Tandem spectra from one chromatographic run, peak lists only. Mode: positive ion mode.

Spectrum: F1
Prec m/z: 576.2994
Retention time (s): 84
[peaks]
mass 120.080 rel_int 53.5;
mass 217.128 rel_int 41.3;
mass 245.128 rel_int 76.8;
mass 261.124 rel_int 34.3;
mass 314.171 rel_int 96.6;
mass 318.165 rel_int 100.0;
mass 318.667 rel_int 56.1;
mass 331.161 rel_int 59.2;
mass 419.722 rel_int 33.6;
mass 428.213 rel_int 73.5
END

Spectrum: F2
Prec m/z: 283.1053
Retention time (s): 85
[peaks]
mass 84.042 rel_int 27.6;
mass 86.096 rel_int 55.2;
mass 110.070 rel_int 31.5;
mass 116.068 rel_int 19.6;
mass 141.099 rel_int 20.3;
mass 185.163 rel_int 16.1;
mass 197.125 rel_int 21.0;
mass 211.107 rel_int 31.5;
mass 251.155 rel_int 14.0;
mass 283.107 rel_int 100.0
END

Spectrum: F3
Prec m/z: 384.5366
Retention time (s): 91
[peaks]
mass 86.094 rel_int 29.4;
mass 101.069 rel_int 27.2;
mass 110.070 rel_int 100.0;
mass 155.092 rel_int 27.8;
mass 217.116 rel_int 32.3;
mass 229.154 rel_int 30.2;
mass 286.178 rel_int 36.0;
mass 296.158 rel_int 33.8;
mass 315.153 rel_int 34.5;
mass 363.176 rel_int 67.8
END

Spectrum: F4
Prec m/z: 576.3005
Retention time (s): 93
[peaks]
mass 110.070 rel_int 19.4;
mass 217.120 rel_int 26.2;
mass 266.124 rel_int 23.6;
mass 314.171 rel_int 100.0;
mass 315.173 rel_int 18.1;
mass 419.719 rel_int 26.4;
mass 420.221 rel_int 15.2;
mass 428.213 rel_int 15.4;
mass 468.247 rel_int 15.4;
mass 576.298 rel_int 68.5
END

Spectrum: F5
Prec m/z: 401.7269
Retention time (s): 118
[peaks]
mass 84.079 rel_int 32.6;
mass 129.102 rel_int 12.2;
mass 136.074 rel_int 18.1;
mass 147.076 rel_int 28.2;
mass 227.102 rel_int 11.9;
mass 244.129 rel_int 100.0;
mass 245.132 rel_int 11.8;
mass 261.125 rel_int 8.4;
mass 299.208 rel_int 19.7;
mass 396.261 rel_int 10.9
END

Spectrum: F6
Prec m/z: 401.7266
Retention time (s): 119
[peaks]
mass 84.079 rel_int 27.5;
mass 129.102 rel_int 13.7;
mass 130.049 rel_int 8.7;
mass 136.075 rel_int 20.9;
mass 147.076 rel_int 27.0;
mass 227.102 rel_int 17.6;
mass 244.129 rel_int 100.0;
mass 261.123 rel_int 8.7;
mass 299.207 rel_int 20.1;
mass 396.260 rel_int 9.5
END

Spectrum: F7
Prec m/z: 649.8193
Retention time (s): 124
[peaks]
mass 110.070 rel_int 17.7;
mass 217.118 rel_int 45.2;
mass 221.104 rel_int 28.5;
mass 235.118 rel_int 22.4;
mass 285.101 rel_int 21.2;
mass 314.171 rel_int 100.0;
mass 315.174 rel_int 19.8;
mass 413.161 rel_int 25.2;
mass 493.236 rel_int 19.0;
mass 649.819 rel_int 96.1
END

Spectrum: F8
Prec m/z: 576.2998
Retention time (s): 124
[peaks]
mass 110.070 rel_int 39.4;
mass 155.092 rel_int 25.8;
mass 217.119 rel_int 45.6;
mass 235.119 rel_int 24.8;
mass 266.125 rel_int 29.5;
mass 314.171 rel_int 100.0;
mass 331.161 rel_int 27.3;
mass 419.719 rel_int 27.0;
mass 428.214 rel_int 25.5;
mass 576.297 rel_int 63.6
END

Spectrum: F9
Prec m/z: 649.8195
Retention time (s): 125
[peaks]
mass 217.118 rel_int 41.7;
mass 221.102 rel_int 15.2;
mass 235.118 rel_int 14.7;
mass 285.101 rel_int 17.1;
mass 314.171 rel_int 100.0;
mass 315.173 rel_int 17.5;
mass 413.158 rel_int 15.2;
mass 493.238 rel_int 20.4;
mass 541.764 rel_int 15.7;
mass 649.818 rel_int 86.6
END

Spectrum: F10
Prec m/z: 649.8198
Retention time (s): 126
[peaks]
mass 217.119 rel_int 33.2;
mass 221.104 rel_int 15.8;
mass 235.119 rel_int 11.9;
mass 285.102 rel_int 15.8;
mass 314.171 rel_int 100.0;
mass 315.174 rel_int 18.5;
mass 413.158 rel_int 15.2;
mass 493.238 rel_int 22.4;
mass 541.764 rel_int 13.9;
mass 649.819 rel_int 94.7
END

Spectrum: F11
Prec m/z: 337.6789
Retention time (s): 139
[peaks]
mass 130.049 rel_int 16.9;
mass 136.075 rel_int 11.9;
mass 143.117 rel_int 77.7;
mass 147.076 rel_int 20.0;
mass 171.112 rel_int 18.7;
mass 227.103 rel_int 10.9;
mass 233.129 rel_int 18.2;
mass 244.129 rel_int 100.0;
mass 245.132 rel_int 11.8;
mass 261.124 rel_int 15.0
END

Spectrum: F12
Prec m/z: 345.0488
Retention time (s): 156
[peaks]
mass 86.052 rel_int 27.8;
mass 110.016 rel_int 100.0;
mass 116.012 rel_int 30.7;
mass 165.978 rel_int 8.1;
mass 178.045 rel_int 32.7;
mass 223.044 rel_int 52.4;
mass 229.040 rel_int 62.0;
mass 230.043 rel_int 7.7;
mass 251.025 rel_int 85.4;
mass 252.028 rel_int 10.0
END

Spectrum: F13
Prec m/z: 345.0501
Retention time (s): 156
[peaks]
mass 86.053 rel_int 29.1;
mass 110.016 rel_int 98.9;
mass 116.012 rel_int 39.6;
mass 178.045 rel_int 33.3;
mass 217.042 rel_int 10.7;
mass 223.045 rel_int 57.6;
mass 229.041 rel_int 87.1;
mass 230.044 rel_int 10.6;
mass 251.026 rel_int 100.0;
mass 252.028 rel_int 14.6
END

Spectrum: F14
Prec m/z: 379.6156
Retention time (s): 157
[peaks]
mass 102.030 rel_int 53.9;
mass 118.057 rel_int 100.0;
mass 120.050 rel_int 45.5;
mass 143.082 rel_int 69.6;
mass 171.070 rel_int 54.8;
mass 217.080 rel_int 88.5;
mass 227.047 rel_int 59.1;
mass 245.068 rel_int 81.8;
mass 268.100 rel_int 49.5;
mass 344.099 rel_int 80.7
END

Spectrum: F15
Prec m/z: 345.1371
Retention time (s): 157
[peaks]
mass 86.075 rel_int 31.1;
mass 110.043 rel_int 100.0;
mass 116.041 rel_int 44.4;
mass 166.021 rel_int 12.0;
mass 178.089 rel_int 31.0;
mass 223.101 rel_int 60.4;
mass 229.099 rel_int 73.1;
mass 230.100 rel_int 9.8;
mass 251.089 rel_int 95.4;
mass 252.090 rel_int 11.9
END

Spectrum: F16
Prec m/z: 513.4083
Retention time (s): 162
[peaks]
mass 120.108 rel_int 19.9;
mass 171.190 rel_int 30.6;
mass 195.159 rel_int 8.8;
mass 199.191 rel_int 15.9;
mass 217.185 rel_int 18.6;
mass 227.157 rel_int 10.1;
mass 245.171 rel_int 100.0;
mass 246.176 rel_int 11.2;
mass 342.262 rel_int 14.4;
mass 455.373 rel_int 15.0
END

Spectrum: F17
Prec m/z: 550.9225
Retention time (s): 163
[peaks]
mass 136.107 rel_int 32.1;
mass 155.117 rel_int 18.7;
mass 217.184 rel_int 16.6;
mass 230.168 rel_int 100.0;
mass 231.154 rel_int 14.9;
mass 235.198 rel_int 16.6;
mass 245.185 rel_int 11.0;
mass 263.199 rel_int 12.1;
mass 337.303 rel_int 12.8;
mass 365.304 rel_int 20.7
END

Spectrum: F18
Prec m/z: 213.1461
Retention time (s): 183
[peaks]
mass 98.059 rel_int 1.9;
mass 99.083 rel_int 1.7;
mass 114.088 rel_int 2.3;
mass 139.132 rel_int 1.9;
mass 165.102 rel_int 1.9;
mass 168.137 rel_int 2.0;
mass 191.128 rel_int 2.0;
mass 195.123 rel_int 1.5;
mass 198.076 rel_int 1.5;
mass 213.146 rel_int 100.0
END

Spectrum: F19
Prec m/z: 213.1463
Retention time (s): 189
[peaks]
mass 79.053 rel_int 3.4;
mass 87.066 rel_int 2.8;
mass 87.100 rel_int 3.8;
mass 121.059 rel_int 2.5;
mass 149.128 rel_int 3.2;
mass 156.161 rel_int 2.2;
mass 166.072 rel_int 2.9;
mass 169.118 rel_int 2.2;
mass 208.015 rel_int 2.5;
mass 213.146 rel_int 100.0
END

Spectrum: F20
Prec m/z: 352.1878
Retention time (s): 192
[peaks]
mass 96.081 rel_int 4.6;
mass 123.055 rel_int 13.0;
mass 179.118 rel_int 74.7;
mass 180.120 rel_int 8.1;
mass 194.116 rel_int 6.1;
mass 207.108 rel_int 2.8;
mass 235.108 rel_int 100.0;
mass 236.111 rel_int 11.6;
mass 278.184 rel_int 2.1;
mass 352.187 rel_int 41.1
END

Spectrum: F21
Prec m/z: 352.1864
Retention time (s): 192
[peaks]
mass 123.054 rel_int 13.5;
mass 137.105 rel_int 3.9;
mass 153.064 rel_int 5.7;
mass 179.117 rel_int 56.5;
mass 194.118 rel_int 12.6;
mass 207.111 rel_int 5.2;
mass 235.109 rel_int 100.0;
mass 236.111 rel_int 11.0;
mass 307.198 rel_int 5.3;
mass 352.189 rel_int 45.7
END

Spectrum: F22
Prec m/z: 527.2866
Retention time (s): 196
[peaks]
mass 172.076 rel_int 11.5;
mass 173.077 rel_int 3.0;
mass 185.047 rel_int 2.6;
mass 200.070 rel_int 100.0;
mass 201.074 rel_int 12.5;
mass 229.154 rel_int 20.3;
mass 271.144 rel_int 38.7;
mass 272.146 rel_int 4.8;
mass 299.139 rel_int 43.0;
mass 300.143 rel_int 6.7
END

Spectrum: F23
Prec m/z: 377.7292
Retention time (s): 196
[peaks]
mass 118.067 rel_int 27.1;
mass 135.092 rel_int 34.8;
mass 143.121 rel_int 24.3;
mass 147.074 rel_int 36.4;
mass 174.129 rel_int 100.0;
mass 227.101 rel_int 28.7;
mass 244.129 rel_int 45.8;
mass 261.159 rel_int 28.3;
mass 288.216 rel_int 32.0;
mass 315.208 rel_int 94.3
END

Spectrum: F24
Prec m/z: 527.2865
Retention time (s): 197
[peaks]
mass 172.073 rel_int 7.1;
mass 185.048 rel_int 5.4;
mass 200.070 rel_int 100.0;
mass 201.071 rel_int 11.5;
mass 202.083 rel_int 3.5;
mass 229.154 rel_int 28.0;
mass 271.142 rel_int 32.5;
mass 272.147 rel_int 5.8;
mass 299.138 rel_int 48.3;
mass 300.143 rel_int 13.5
END

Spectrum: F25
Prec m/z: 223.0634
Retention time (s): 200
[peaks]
mass 75.042 rel_int 17.3;
mass 89.013 rel_int 16.3;
mass 122.091 rel_int 19.9;
mass 148.097 rel_int 38.8;
mass 191.002 rel_int 45.4;
mass 198.992 rel_int 24.0;
mass 207.033 rel_int 62.7;
mass 207.058 rel_int 23.0;
mass 209.012 rel_int 57.7;
mass 223.062 rel_int 100.0
END

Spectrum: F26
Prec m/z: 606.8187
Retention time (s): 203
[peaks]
mass 136.076 rel_int 56.2;
mass 155.081 rel_int 19.3;
mass 183.150 rel_int 14.0;
mass 217.133 rel_int 18.9;
mass 230.113 rel_int 100.0;
mass 245.122 rel_int 11.7;
mass 337.223 rel_int 18.2;
mass 344.180 rel_int 11.9;
mass 365.220 rel_int 23.9;
mass 594.323 rel_int 12.8
END

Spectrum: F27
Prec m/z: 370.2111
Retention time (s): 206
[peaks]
mass 86.095 rel_int 15.7;
mass 178.060 rel_int 49.1;
mass 183.148 rel_int 17.2;
mass 206.055 rel_int 28.7;
mass 229.154 rel_int 100.0;
mass 230.158 rel_int 12.9;
mass 273.134 rel_int 99.2;
mass 274.135 rel_int 12.9;
mass 301.128 rel_int 89.3;
mass 302.135 rel_int 10.6
END

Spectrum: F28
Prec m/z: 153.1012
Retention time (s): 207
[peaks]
mass 108.068 rel_int 5.6;
mass 109.075 rel_int 15.3;
mass 110.058 rel_int 3.7;
mass 121.070 rel_int 5.0;
mass 123.088 rel_int 21.1;
mass 126.052 rel_int 6.6;
mass 133.050 rel_int 3.9;
mass 134.942 rel_int 3.3;
mass 135.090 rel_int 10.1;
mass 153.103 rel_int 100.0
END

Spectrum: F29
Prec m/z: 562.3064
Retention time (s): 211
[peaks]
mass 84.044 rel_int 27.9;
mass 118.086 rel_int 25.1;
mass 217.133 rel_int 38.8;
mass 227.102 rel_int 77.1;
mass 229.154 rel_int 42.4;
mass 245.111 rel_int 35.3;
mass 295.166 rel_int 77.7;
mass 344.184 rel_int 100.0;
mass 455.269 rel_int 42.0;
mass 486.267 rel_int 28.1
END

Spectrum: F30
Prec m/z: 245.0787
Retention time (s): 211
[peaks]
mass 98.052 rel_int 10.8;
mass 118.062 rel_int 10.1;
mass 120.076 rel_int 10.1;
mass 124.089 rel_int 12.2;
mass 154.074 rel_int 26.6;
mass 172.095 rel_int 10.5;
mass 217.085 rel_int 11.9;
mass 223.155 rel_int 13.3;
mass 230.087 rel_int 11.2;
mass 245.076 rel_int 100.0
END

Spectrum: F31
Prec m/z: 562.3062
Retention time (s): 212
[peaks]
mass 130.065 rel_int 50.6;
mass 217.136 rel_int 12.8;
mass 245.108 rel_int 53.6;
mass 249.159 rel_int 22.4;
mass 257.108 rel_int 45.1;
mass 295.164 rel_int 22.5;
mass 344.183 rel_int 18.3;
mass 431.171 rel_int 100.0;
mass 432.174 rel_int 25.5;
mass 443.173 rel_int 12.0
END

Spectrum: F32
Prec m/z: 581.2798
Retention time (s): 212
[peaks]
mass 229.156 rel_int 15.4;
mass 245.111 rel_int 13.1;
mass 246.123 rel_int 7.6;
mass 297.143 rel_int 14.6;
mass 320.143 rel_int 7.8;
mass 345.683 rel_int 7.6;
mass 453.158 rel_int 7.5;
mass 531.746 rel_int 23.0;
mass 532.237 rel_int 9.2;
mass 581.279 rel_int 100.0
END

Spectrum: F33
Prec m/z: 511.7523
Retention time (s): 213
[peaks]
mass 85.026 rel_int 13.3;
mass 107.085 rel_int 8.7;
mass 152.984 rel_int 9.3;
mass 237.028 rel_int 11.9;
mass 245.115 rel_int 9.3;
mass 279.039 rel_int 15.8;
mass 481.093 rel_int 18.4;
mass 491.246 rel_int 16.4;
mass 500.247 rel_int 100.0;
mass 500.744 rel_int 36.1
END

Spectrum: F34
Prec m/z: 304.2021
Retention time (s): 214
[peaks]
mass 122.088 rel_int 16.0;
mass 164.049 rel_int 13.1;
mass 169.083 rel_int 13.1;
mass 188.039 rel_int 14.3;
mass 190.102 rel_int 16.8;
mass 219.096 rel_int 12.3;
mass 230.166 rel_int 12.7;
mass 248.104 rel_int 13.1;
mass 248.142 rel_int 32.8;
mass 304.206 rel_int 100.0
END

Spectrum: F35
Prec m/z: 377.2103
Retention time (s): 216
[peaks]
mass 118.085 rel_int 11.1;
mass 120.079 rel_int 70.7;
mass 148.075 rel_int 25.7;
mass 166.085 rel_int 100.0;
mass 184.132 rel_int 23.8;
mass 192.075 rel_int 17.2;
mass 229.156 rel_int 28.0;
mass 287.147 rel_int 42.4;
mass 315.143 rel_int 23.7;
mass 365.153 rel_int 15.9
END

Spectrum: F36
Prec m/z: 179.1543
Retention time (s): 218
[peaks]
mass 105.069 rel_int 8.3;
mass 108.029 rel_int 11.1;
mass 108.062 rel_int 10.5;
mass 121.071 rel_int 8.9;
mass 122.086 rel_int 24.7;
mass 123.088 rel_int 21.6;
mass 136.102 rel_int 10.8;
mass 136.122 rel_int 11.7;
mass 147.085 rel_int 9.3;
mass 179.156 rel_int 100.0
END

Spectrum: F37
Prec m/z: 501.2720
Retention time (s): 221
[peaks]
mass 86.093 rel_int 11.4;
mass 136.076 rel_int 100.0;
mass 155.081 rel_int 10.2;
mass 217.135 rel_int 14.8;
mass 229.155 rel_int 35.5;
mass 245.131 rel_int 17.2;
mass 383.231 rel_int 40.4;
mass 384.224 rel_int 10.9;
mass 399.201 rel_int 16.7;
mass 400.205 rel_int 13.5
END

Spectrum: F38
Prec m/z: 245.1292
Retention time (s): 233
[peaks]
mass 120.081 rel_int 30.8;
mass 121.086 rel_int 16.3;
mass 143.075 rel_int 34.0;
mass 144.078 rel_int 16.7;
mass 154.075 rel_int 23.0;
mass 165.998 rel_int 12.3;
mass 197.127 rel_int 17.6;
mass 198.126 rel_int 39.6;
mass 230.935 rel_int 14.5;
mass 245.131 rel_int 100.0
END

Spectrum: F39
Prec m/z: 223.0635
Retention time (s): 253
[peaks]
mass 75.024 rel_int 18.2;
mass 81.066 rel_int 16.7;
mass 137.014 rel_int 17.7;
mass 144.977 rel_int 16.7;
mass 159.932 rel_int 15.6;
mass 188.077 rel_int 20.8;
mass 190.998 rel_int 22.9;
mass 207.031 rel_int 41.1;
mass 209.033 rel_int 18.2;
mass 223.065 rel_int 100.0
END

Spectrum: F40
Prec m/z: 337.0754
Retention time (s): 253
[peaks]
mass 84.963 rel_int 13.9;
mass 184.171 rel_int 18.2;
mass 212.116 rel_int 16.3;
mass 250.122 rel_int 23.9;
mass 259.040 rel_int 14.8;
mass 266.710 rel_int 15.3;
mass 273.074 rel_int 14.4;
mass 289.103 rel_int 22.0;
mass 331.118 rel_int 17.7;
mass 337.075 rel_int 100.0
END

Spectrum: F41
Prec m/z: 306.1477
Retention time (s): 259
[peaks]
mass 137.009 rel_int 8.2;
mass 157.089 rel_int 31.0;
mass 169.087 rel_int 7.7;
mass 188.068 rel_int 9.7;
mass 200.060 rel_int 9.1;
mass 212.235 rel_int 16.6;
mass 232.962 rel_int 8.9;
mass 248.137 rel_int 11.3;
mass 304.302 rel_int 21.9;
mass 306.146 rel_int 100.0
END

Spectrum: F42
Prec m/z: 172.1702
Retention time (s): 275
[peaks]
mass 97.102 rel_int 6.7;
mass 98.084 rel_int 7.3;
mass 102.949 rel_int 5.5;
mass 122.019 rel_int 5.5;
mass 132.003 rel_int 5.5;
mass 136.930 rel_int 7.9;
mass 143.119 rel_int 9.8;
mass 150.013 rel_int 13.1;
mass 155.975 rel_int 7.0;
mass 172.171 rel_int 100.0
END

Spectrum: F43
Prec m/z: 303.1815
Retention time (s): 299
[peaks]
mass 137.003 rel_int 19.7;
mass 153.027 rel_int 9.6;
mass 171.007 rel_int 21.0;
mass 189.013 rel_int 7.9;
mass 211.142 rel_int 12.4;
mass 219.094 rel_int 7.2;
mass 237.102 rel_int 21.2;
mass 288.732 rel_int 10.0;
mass 301.138 rel_int 9.6;
mass 303.183 rel_int 100.0
END

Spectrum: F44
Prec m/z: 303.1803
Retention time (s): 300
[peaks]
mass 121.016 rel_int 10.4;
mass 138.989 rel_int 11.7;
mass 153.004 rel_int 16.1;
mass 171.017 rel_int 15.1;
mass 214.004 rel_int 10.4;
mass 221.101 rel_int 34.6;
mass 237.096 rel_int 19.5;
mass 247.084 rel_int 10.1;
mass 247.127 rel_int 10.1;
mass 303.180 rel_int 100.0
END

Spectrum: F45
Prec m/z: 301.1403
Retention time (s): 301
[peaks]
mass 86.095 rel_int 4.8;
mass 118.066 rel_int 5.6;
mass 167.061 rel_int 4.7;
mass 173.037 rel_int 6.3;
mass 184.078 rel_int 5.4;
mass 217.053 rel_int 5.7;
mass 217.137 rel_int 8.4;
mass 258.251 rel_int 12.0;
mass 299.088 rel_int 5.2;
mass 301.142 rel_int 100.0
END

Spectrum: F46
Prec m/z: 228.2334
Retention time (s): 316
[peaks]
mass 88.074 rel_int 7.9;
mass 99.081 rel_int 7.4;
mass 125.069 rel_int 13.1;
mass 175.121 rel_int 7.4;
mass 181.005 rel_int 8.6;
mass 181.097 rel_int 27.0;
mass 198.050 rel_int 10.0;
mass 218.036 rel_int 7.2;
mass 222.150 rel_int 10.5;
mass 228.233 rel_int 100.0
END

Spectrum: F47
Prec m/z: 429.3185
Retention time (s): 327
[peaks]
mass 94.065 rel_int 11.4;
mass 110.070 rel_int 7.2;
mass 185.885 rel_int 6.9;
mass 215.140 rel_int 5.8;
mass 234.928 rel_int 7.4;
mass 247.962 rel_int 8.8;
mass 311.305 rel_int 7.4;
mass 315.093 rel_int 7.7;
mass 367.898 rel_int 6.4;
mass 429.317 rel_int 100.0
END

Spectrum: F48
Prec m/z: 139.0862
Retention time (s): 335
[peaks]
mass 83.083 rel_int 11.0;
mass 108.068 rel_int 6.5;
mass 110.072 rel_int 8.0;
mass 121.071 rel_int 17.1;
mass 122.072 rel_int 11.8;
mass 128.952 rel_int 14.1;
mass 132.968 rel_int 8.0;
mass 139.083 rel_int 100.0
END

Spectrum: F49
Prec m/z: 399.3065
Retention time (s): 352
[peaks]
mass 117.959 rel_int 5.3;
mass 148.960 rel_int 5.2;
mass 150.965 rel_int 6.3;
mass 281.995 rel_int 6.3;
mass 287.125 rel_int 4.8;
mass 341.130 rel_int 4.8;
mass 366.032 rel_int 5.9;
mass 379.115 rel_int 4.8;
mass 379.307 rel_int 5.7;
mass 399.310 rel_int 100.0
END

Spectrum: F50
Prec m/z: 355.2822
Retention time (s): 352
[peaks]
mass 79.020 rel_int 15.6;
mass 83.016 rel_int 13.5;
mass 95.015 rel_int 20.9;
mass 95.067 rel_int 14.3;
mass 162.910 rel_int 12.7;
mass 200.970 rel_int 13.1;
mass 277.065 rel_int 12.7;
mass 307.074 rel_int 27.1;
mass 320.093 rel_int 13.1;
mass 355.283 rel_int 100.0
END

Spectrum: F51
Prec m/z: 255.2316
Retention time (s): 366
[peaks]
mass 113.129 rel_int 45.8;
mass 125.071 rel_int 50.0;
mass 139.113 rel_int 50.0;
mass 141.131 rel_int 35.4;
mass 195.118 rel_int 100.0;
mass 195.174 rel_int 64.6;
mass 210.883 rel_int 64.6;
mass 219.213 rel_int 73.0;
mass 220.125 rel_int 62.5;
mass 220.219 rel_int 47.9
END

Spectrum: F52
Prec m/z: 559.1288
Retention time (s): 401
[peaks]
mass 225.043 rel_int 7.6;
mass 226.041 rel_int 2.6;
mass 267.998 rel_int 3.3;
mass 297.083 rel_int 2.5;
mass 299.043 rel_int 2.5;
mass 301.061 rel_int 2.8;
mass 372.110 rel_int 3.0;
mass 373.109 rel_int 3.3;
mass 411.983 rel_int 2.1;
mass 559.131 rel_int 100.0
END

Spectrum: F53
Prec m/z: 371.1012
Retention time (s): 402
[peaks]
mass 91.058 rel_int 22.5;
mass 120.961 rel_int 14.8;
mass 257.007 rel_int 14.8;
mass 261.026 rel_int 17.7;
mass 267.002 rel_int 50.7;
mass 268.971 rel_int 29.2;
mass 285.011 rel_int 100.0;
mass 286.022 rel_int 15.8;
mass 299.060 rel_int 21.1;
mass 355.072 rel_int 82.3
END

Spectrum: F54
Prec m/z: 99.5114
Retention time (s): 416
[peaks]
mass 79.994 rel_int 19.7;
mass 80.030 rel_int 5.1;
mass 88.004 rel_int 24.8;
mass 97.009 rel_int 100.0;
mass 97.091 rel_int 12.8;
mass 98.006 rel_int 20.1
END

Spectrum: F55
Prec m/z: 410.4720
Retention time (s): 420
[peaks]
mass 139.975 rel_int 5.1;
mass 203.042 rel_int 3.5;
mass 209.881 rel_int 4.4;
mass 216.126 rel_int 5.1;
mass 250.166 rel_int 3.9;
mass 251.132 rel_int 3.5;
mass 293.097 rel_int 3.9;
mass 305.182 rel_int 6.2;
mass 343.281 rel_int 7.5;
mass 410.472 rel_int 100.0
END

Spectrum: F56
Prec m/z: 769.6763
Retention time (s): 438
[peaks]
mass 180.978 rel_int 12.7;
mass 194.998 rel_int 23.5;
mass 197.009 rel_int 29.0;
mass 198.992 rel_int 31.7;
mass 210.995 rel_int 12.0;
mass 213.006 rel_int 41.6;
mass 214.987 rel_int 21.3;
mass 229.003 rel_int 24.6;
mass 247.014 rel_int 10.3;
mass 769.677 rel_int 100.0
END

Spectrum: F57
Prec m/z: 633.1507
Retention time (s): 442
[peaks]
mass 225.041 rel_int 16.2;
mass 227.038 rel_int 5.7;
mass 287.016 rel_int 8.8;
mass 299.090 rel_int 6.0;
mass 355.076 rel_int 6.3;
mass 356.072 rel_int 7.0;
mass 357.065 rel_int 9.2;
mass 372.102 rel_int 7.1;
mass 373.104 rel_int 5.9;
mass 633.154 rel_int 100.0
END

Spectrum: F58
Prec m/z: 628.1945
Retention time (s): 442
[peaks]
mass 223.063 rel_int 93.5;
mass 224.064 rel_int 21.2;
mass 225.041 rel_int 58.4;
mass 285.010 rel_int 60.1;
mass 299.060 rel_int 40.3;
mass 355.071 rel_int 60.8;
mass 357.064 rel_int 18.7;
mass 371.102 rel_int 100.0;
mass 372.102 rel_int 30.1;
mass 429.085 rel_int 18.9
END

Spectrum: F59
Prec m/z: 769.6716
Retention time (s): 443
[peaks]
mass 180.981 rel_int 12.4;
mass 194.994 rel_int 31.3;
mass 196.984 rel_int 10.3;
mass 197.011 rel_int 31.2;
mass 198.994 rel_int 18.2;
mass 213.006 rel_int 14.1;
mass 214.993 rel_int 17.9;
mass 229.002 rel_int 24.3;
mass 247.011 rel_int 13.5;
mass 769.674 rel_int 100.0
END

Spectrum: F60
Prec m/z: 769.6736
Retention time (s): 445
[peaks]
mass 179.000 rel_int 22.4;
mass 194.996 rel_int 19.2;
mass 197.010 rel_int 24.8;
mass 198.995 rel_int 10.4;
mass 210.991 rel_int 9.3;
mass 213.006 rel_int 32.5;
mass 214.986 rel_int 15.3;
mass 229.000 rel_int 31.1;
mass 231.017 rel_int 8.1;
mass 769.672 rel_int 100.0
END

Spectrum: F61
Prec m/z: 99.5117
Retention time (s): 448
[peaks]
mass 79.992 rel_int 6.8;
mass 88.001 rel_int 27.9;
mass 88.017 rel_int 13.0;
mass 92.945 rel_int 9.3;
mass 97.009 rel_int 100.0;
mass 98.007 rel_int 16.7
END

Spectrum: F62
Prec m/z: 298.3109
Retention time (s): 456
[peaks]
mass 93.956 rel_int 3.8;
mass 203.134 rel_int 4.9;
mass 212.139 rel_int 2.8;
mass 254.290 rel_int 2.5;
mass 257.254 rel_int 6.4;
mass 268.996 rel_int 2.9;
mass 269.153 rel_int 2.4;
mass 283.154 rel_int 2.2;
mass 298.313 rel_int 100.0
END

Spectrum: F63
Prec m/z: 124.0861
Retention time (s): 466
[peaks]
mass 97.074 rel_int 8.7;
mass 124.085 rel_int 100.0
END

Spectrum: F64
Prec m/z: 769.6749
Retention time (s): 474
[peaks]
mass 179.001 rel_int 15.4;
mass 180.981 rel_int 9.5;
mass 194.995 rel_int 14.9;
mass 196.978 rel_int 8.5;
mass 197.011 rel_int 24.4;
mass 198.992 rel_int 10.3;
mass 213.004 rel_int 26.3;
mass 214.985 rel_int 13.4;
mass 229.002 rel_int 19.8;
mass 769.676 rel_int 100.0
END

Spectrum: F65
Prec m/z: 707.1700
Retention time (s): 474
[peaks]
mass 223.062 rel_int 9.1;
mass 224.062 rel_int 10.1;
mass 225.044 rel_int 10.1;
mass 285.009 rel_int 14.3;
mass 299.065 rel_int 16.0;
mass 301.065 rel_int 7.2;
mass 355.066 rel_int 9.0;
mass 372.101 rel_int 7.6;
mass 373.102 rel_int 8.4;
mass 707.169 rel_int 100.0
END

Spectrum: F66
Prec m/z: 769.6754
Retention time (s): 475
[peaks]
mass 178.999 rel_int 11.8;
mass 180.980 rel_int 9.5;
mass 194.997 rel_int 17.3;
mass 196.976 rel_int 9.6;
mass 197.012 rel_int 26.7;
mass 198.992 rel_int 11.1;
mass 213.006 rel_int 25.7;
mass 214.986 rel_int 13.8;
mass 229.001 rel_int 15.8;
mass 769.675 rel_int 100.0
END

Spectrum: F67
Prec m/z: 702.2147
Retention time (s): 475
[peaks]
mass 167.056 rel_int 40.4;
mass 223.063 rel_int 78.3;
mass 225.044 rel_int 70.9;
mass 267.001 rel_int 40.4;
mass 285.011 rel_int 57.3;
mass 297.078 rel_int 33.1;
mass 355.069 rel_int 100.0;
mass 371.105 rel_int 91.8;
mass 429.091 rel_int 47.7;
mass 445.124 rel_int 31.6
END

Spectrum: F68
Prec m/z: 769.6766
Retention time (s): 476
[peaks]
mass 179.000 rel_int 14.9;
mass 180.981 rel_int 11.2;
mass 194.995 rel_int 13.9;
mass 197.011 rel_int 22.9;
mass 198.992 rel_int 13.5;
mass 210.989 rel_int 10.0;
mass 213.006 rel_int 16.2;
mass 214.988 rel_int 12.0;
mass 229.001 rel_int 16.0;
mass 769.675 rel_int 100.0
END

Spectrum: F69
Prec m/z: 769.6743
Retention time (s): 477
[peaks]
mass 179.000 rel_int 12.7;
mass 180.978 rel_int 8.1;
mass 194.995 rel_int 14.9;
mass 197.011 rel_int 20.7;
mass 198.990 rel_int 15.2;
mass 210.988 rel_int 9.7;
mass 213.006 rel_int 25.7;
mass 214.986 rel_int 11.9;
mass 229.001 rel_int 17.8;
mass 769.675 rel_int 100.0
END

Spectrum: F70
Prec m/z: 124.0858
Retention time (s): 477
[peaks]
mass 97.075 rel_int 8.9;
mass 106.062 rel_int 9.3;
mass 107.056 rel_int 8.0;
mass 124.088 rel_int 100.0
END

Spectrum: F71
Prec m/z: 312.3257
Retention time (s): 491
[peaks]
mass 108.087 rel_int 10.5;
mass 110.034 rel_int 10.5;
mass 149.033 rel_int 10.2;
mass 151.039 rel_int 9.5;
mass 156.071 rel_int 8.9;
mass 188.074 rel_int 8.6;
mass 230.143 rel_int 8.6;
mass 296.073 rel_int 8.2;
mass 310.313 rel_int 11.2;
mass 312.329 rel_int 100.0
END

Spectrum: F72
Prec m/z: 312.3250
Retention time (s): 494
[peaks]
mass 98.091 rel_int 4.7;
mass 137.127 rel_int 5.3;
mass 141.116 rel_int 4.5;
mass 156.080 rel_int 4.9;
mass 163.150 rel_int 7.1;
mass 169.116 rel_int 5.9;
mass 234.027 rel_int 5.7;
mass 265.161 rel_int 6.5;
mass 310.314 rel_int 14.2;
mass 312.326 rel_int 100.0
END

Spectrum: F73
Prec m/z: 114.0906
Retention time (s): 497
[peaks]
mass 99.003 rel_int 9.3;
mass 114.091 rel_int 100.0
END

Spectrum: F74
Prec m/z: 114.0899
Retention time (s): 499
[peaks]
mass 74.938 rel_int 6.8;
mass 79.056 rel_int 8.1;
mass 99.006 rel_int 15.2;
mass 109.018 rel_int 6.8;
mass 114.089 rel_int 100.0
END

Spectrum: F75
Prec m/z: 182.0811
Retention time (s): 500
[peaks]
mass 92.052 rel_int 6.0;
mass 140.072 rel_int 7.1;
mass 143.014 rel_int 5.8;
mass 152.097 rel_int 6.8;
mass 153.145 rel_int 15.5;
mass 161.002 rel_int 7.1;
mass 163.063 rel_int 13.9;
mass 163.123 rel_int 7.6;
mass 164.069 rel_int 19.2;
mass 182.084 rel_int 100.0
END

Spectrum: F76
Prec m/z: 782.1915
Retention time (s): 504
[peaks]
mass 223.067 rel_int 8.1;
mass 285.006 rel_int 12.3;
mass 299.060 rel_int 16.5;
mass 301.060 rel_int 9.7;
mass 355.069 rel_int 10.1;
mass 357.069 rel_int 13.2;
mass 371.104 rel_int 8.8;
mass 372.102 rel_int 12.8;
mass 373.094 rel_int 13.8;
mass 782.191 rel_int 100.0
END

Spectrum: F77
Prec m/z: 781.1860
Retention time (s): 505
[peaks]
mass 225.043 rel_int 11.4;
mass 285.011 rel_int 14.9;
mass 299.065 rel_int 21.0;
mass 355.073 rel_int 17.1;
mass 357.072 rel_int 13.4;
mass 371.099 rel_int 17.4;
mass 372.101 rel_int 11.0;
mass 373.103 rel_int 21.8;
mass 430.096 rel_int 10.6;
mass 781.190 rel_int 100.0
END

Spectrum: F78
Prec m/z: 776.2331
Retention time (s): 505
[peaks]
mass 216.982 rel_int 29.1;
mass 223.060 rel_int 38.5;
mass 225.043 rel_int 29.9;
mass 285.006 rel_int 44.8;
mass 299.062 rel_int 77.2;
mass 355.074 rel_int 55.2;
mass 371.102 rel_int 68.4;
mass 372.102 rel_int 35.2;
mass 445.122 rel_int 46.6;
mass 772.674 rel_int 100.0
END

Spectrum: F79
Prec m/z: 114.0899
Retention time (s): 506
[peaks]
mass 74.934 rel_int 6.5;
mass 90.000 rel_int 6.7;
mass 99.005 rel_int 12.1;
mass 114.091 rel_int 100.0
END

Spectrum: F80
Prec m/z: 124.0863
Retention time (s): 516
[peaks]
mass 83.060 rel_int 10.2;
mass 124.086 rel_int 100.0
END

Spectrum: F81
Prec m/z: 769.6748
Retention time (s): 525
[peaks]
mass 179.001 rel_int 14.7;
mass 180.980 rel_int 11.1;
mass 194.995 rel_int 20.4;
mass 196.976 rel_int 10.5;
mass 197.011 rel_int 29.8;
mass 198.991 rel_int 16.2;
mass 213.007 rel_int 30.7;
mass 214.986 rel_int 15.4;
mass 229.001 rel_int 26.8;
mass 769.676 rel_int 100.0
END

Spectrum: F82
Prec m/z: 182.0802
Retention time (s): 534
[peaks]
mass 82.063 rel_int 9.7;
mass 83.048 rel_int 11.2;
mass 86.095 rel_int 10.9;
mass 115.045 rel_int 9.4;
mass 138.067 rel_int 27.5;
mass 139.085 rel_int 13.1;
mass 140.074 rel_int 30.6;
mass 153.136 rel_int 9.4;
mass 164.070 rel_int 40.9;
mass 182.083 rel_int 100.0
END

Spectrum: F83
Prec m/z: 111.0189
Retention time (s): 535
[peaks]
mass 88.003 rel_int 21.6;
mass 88.065 rel_int 7.0;
mass 92.999 rel_int 10.9;
mass 94.997 rel_int 8.1;
mass 97.009 rel_int 100.0;
mass 98.004 rel_int 23.9;
mass 100.011 rel_int 6.0;
mass 101.012 rel_int 8.1;
mass 106.015 rel_int 41.3;
mass 107.012 rel_int 22.3
END

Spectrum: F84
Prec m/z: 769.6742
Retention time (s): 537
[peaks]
mass 179.001 rel_int 20.5;
mass 180.980 rel_int 15.7;
mass 194.995 rel_int 28.0;
mass 197.011 rel_int 33.2;
mass 198.990 rel_int 20.9;
mass 210.990 rel_int 14.6;
mass 213.006 rel_int 36.4;
mass 214.986 rel_int 21.9;
mass 229.001 rel_int 36.9;
mass 769.674 rel_int 100.0
END

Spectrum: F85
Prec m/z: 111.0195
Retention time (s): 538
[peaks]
mass 83.991 rel_int 8.9;
mass 88.004 rel_int 27.4;
mass 97.008 rel_int 100.0;
mass 98.006 rel_int 9.7;
mass 106.017 rel_int 14.6;
mass 107.011 rel_int 8.3;
mass 109.019 rel_int 16.3
END

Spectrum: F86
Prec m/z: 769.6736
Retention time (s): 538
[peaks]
mass 179.000 rel_int 14.1;
mass 180.980 rel_int 9.1;
mass 194.995 rel_int 19.9;
mass 197.011 rel_int 26.6;
mass 198.990 rel_int 13.3;
mass 213.006 rel_int 26.6;
mass 214.986 rel_int 14.5;
mass 229.001 rel_int 23.3;
mass 247.011 rel_int 8.6;
mass 769.674 rel_int 100.0
END

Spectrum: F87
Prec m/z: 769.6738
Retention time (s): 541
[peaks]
mass 179.001 rel_int 11.2;
mass 180.980 rel_int 10.6;
mass 194.996 rel_int 17.2;
mass 197.011 rel_int 20.9;
mass 198.989 rel_int 10.5;
mass 210.991 rel_int 7.4;
mass 213.006 rel_int 19.1;
mass 214.986 rel_int 9.9;
mass 229.002 rel_int 18.5;
mass 769.675 rel_int 100.0
END

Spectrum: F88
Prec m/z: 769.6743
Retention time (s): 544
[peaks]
mass 179.000 rel_int 20.4;
mass 180.980 rel_int 14.5;
mass 194.995 rel_int 26.2;
mass 197.011 rel_int 34.4;
mass 198.991 rel_int 20.5;
mass 210.991 rel_int 12.8;
mass 213.007 rel_int 37.8;
mass 214.986 rel_int 21.0;
mass 229.001 rel_int 35.6;
mass 769.675 rel_int 100.0
END

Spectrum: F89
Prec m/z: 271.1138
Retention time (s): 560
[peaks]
mass 169.089 rel_int 10.9;
mass 213.140 rel_int 12.7;
mass 230.251 rel_int 8.5;
mass 245.132 rel_int 8.5;
mass 268.891 rel_int 5.7;
mass 269.166 rel_int 14.1;
mass 269.274 rel_int 9.4;
mass 271.115 rel_int 100.0
END

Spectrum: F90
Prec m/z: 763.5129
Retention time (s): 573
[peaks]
mass 101.070 rel_int 100.0;
mass 164.984 rel_int 7.9;
mass 179.000 rel_int 12.4;
mass 180.979 rel_int 7.2;
mass 194.997 rel_int 12.6;
mass 197.013 rel_int 15.1;
mass 198.989 rel_int 13.6;
mass 213.007 rel_int 19.4;
mass 214.983 rel_int 9.1;
mass 229.002 rel_int 16.0
END

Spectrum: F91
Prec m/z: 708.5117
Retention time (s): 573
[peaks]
mass 251.047 rel_int 19.6;
mass 327.077 rel_int 67.0;
mass 383.139 rel_int 20.8;
mass 439.202 rel_int 40.9;
mass 495.270 rel_int 85.2;
mass 551.331 rel_int 21.1;
mass 607.383 rel_int 25.8;
mass 663.455 rel_int 100.0;
mass 664.461 rel_int 46.0;
mass 708.522 rel_int 21.1
END

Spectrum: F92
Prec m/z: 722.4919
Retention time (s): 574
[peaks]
mass 327.079 rel_int 25.8;
mass 439.206 rel_int 39.4;
mass 495.266 rel_int 55.4;
mass 496.266 rel_int 15.7;
mass 551.331 rel_int 14.4;
mass 607.396 rel_int 25.4;
mass 608.391 rel_int 13.9;
mass 663.452 rel_int 100.0;
mass 664.459 rel_int 38.9;
mass 685.439 rel_int 39.8
END

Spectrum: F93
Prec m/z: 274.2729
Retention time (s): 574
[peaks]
mass 117.053 rel_int 7.3;
mass 146.075 rel_int 7.3;
mass 154.068 rel_int 6.7;
mass 212.129 rel_int 7.7;
mass 216.121 rel_int 8.0;
mass 230.137 rel_int 9.6;
mass 256.264 rel_int 8.9;
mass 269.885 rel_int 6.1;
mass 272.761 rel_int 6.1;
mass 274.276 rel_int 100.0
END

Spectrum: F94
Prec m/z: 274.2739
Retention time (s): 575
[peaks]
mass 104.065 rel_int 7.6;
mass 231.053 rel_int 7.6;
mass 274.277 rel_int 100.0
END

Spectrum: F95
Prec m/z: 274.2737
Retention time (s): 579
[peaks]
mass 106.083 rel_int 100.0;
mass 133.928 rel_int 81.2;
mass 256.131 rel_int 71.9;
mass 256.247 rel_int 71.9
END

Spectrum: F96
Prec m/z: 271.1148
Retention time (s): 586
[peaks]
mass 88.075 rel_int 19.5;
mass 151.125 rel_int 8.8;
mass 186.112 rel_int 11.2;
mass 193.105 rel_int 8.8;
mass 211.142 rel_int 16.3;
mass 233.130 rel_int 10.8;
mass 254.251 rel_int 15.5;
mass 256.267 rel_int 9.6;
mass 269.185 rel_int 11.6;
mass 271.115 rel_int 100.0
END

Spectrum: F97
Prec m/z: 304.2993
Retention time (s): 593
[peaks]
mass 91.050 rel_int 14.1;
mass 112.044 rel_int 12.3;
mass 124.084 rel_int 5.1;
mass 161.109 rel_int 10.5;
mass 200.071 rel_int 8.0;
mass 212.235 rel_int 7.6;
mass 214.076 rel_int 9.1;
mass 302.306 rel_int 15.6;
mass 304.303 rel_int 100.0
END

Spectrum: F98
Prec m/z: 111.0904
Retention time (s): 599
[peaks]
mass 88.005 rel_int 9.5;
mass 97.008 rel_int 21.4;
mass 107.011 rel_int 12.9;
mass 111.092 rel_int 100.0
END

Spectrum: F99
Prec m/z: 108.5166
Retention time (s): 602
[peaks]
mass 78.992 rel_int 7.5;
mass 79.995 rel_int 7.5;
mass 87.003 rel_int 41.0;
mass 88.002 rel_int 53.2;
mass 89.001 rel_int 24.4;
mass 94.015 rel_int 7.3;
mass 96.006 rel_int 21.5;
mass 97.009 rel_int 100.0;
mass 98.006 rel_int 18.3;
mass 106.014 rel_int 84.3
END

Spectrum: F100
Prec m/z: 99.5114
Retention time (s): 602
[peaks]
mass 74.935 rel_int 4.7;
mass 78.999 rel_int 5.4;
mass 88.003 rel_int 39.4;
mass 89.001 rel_int 10.4;
mass 97.008 rel_int 100.0;
mass 97.121 rel_int 2.4;
mass 98.006 rel_int 21.1
END

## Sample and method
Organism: Escherichia coli
Instrument: maXis 4G
Extract: solid-phase extraction, methanol eluate
Material: culture supernatant
Medium: tryptic soy broth
Project: AMG Bloom Attack
